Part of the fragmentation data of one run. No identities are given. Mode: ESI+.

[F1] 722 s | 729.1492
mz,intensity
174.0729,4
175.1333,3
203.0929,3
290.1606,4
706.1516,86
706.4874,100
706.8204,75
707.1583,34
707.4894,14
716.8098,5
725.1513,4
725.4962,47
725.8291,67
726.1655,38
726.5020,14
726.8348,9

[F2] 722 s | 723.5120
mz,intensity
115.0757,21
117.0916,27
175.1365,17
290.1567,16
387.2357,27
389.2476,20
409.2621,25
437.2840,18
438.2867,18
445.2793,17
467.3100,24
467.8122,17
496.3365,26
505.3388,17
524.3439,16
554.3686,21
677.4482,19
679.4536,17
706.1482,100
706.4838,87
706.8220,45
707.1520,19

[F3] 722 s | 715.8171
mz,intensity
87.0451,8
99.0808,8
115.0734,7
117.0919,18
177.1194,6
185.1190,7
200.1214,7
233.1758,6
329.1931,6
379.2394,6
437.7811,7
438.2904,10
466.3028,8
475.2964,8
525.3507,8
563.3744,7
621.4161,8
679.4604,7
700.1544,7
700.8172,6
712.4760,7
715.8205,100

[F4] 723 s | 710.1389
mz,intensity
706.1528,7
706.4874,96
706.8217,100
707.1567,63
707.4911,23
707.8272,8

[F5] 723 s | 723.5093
mz,intensity
115.0760,23
117.0912,26
175.1330,14
261.1345,15
409.2628,25
438.2940,22
438.7890,13
447.2931,20
466.3039,17
496.3329,15
503.3222,15
505.3349,21
524.3483,14
554.3792,16
563.3729,17
621.4136,17
677.4454,13
679.4667,23
706.1503,100
706.4866,74
706.8210,45
707.1635,13

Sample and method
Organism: Homo sapiens
Acquired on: maXis
Preparation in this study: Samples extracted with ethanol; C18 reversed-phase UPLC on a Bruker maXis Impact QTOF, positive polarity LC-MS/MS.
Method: C18 RP-UPLC maXis Impact positive mode
Clinical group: healthy late preterm infant
Material: oral cavity swab
Repository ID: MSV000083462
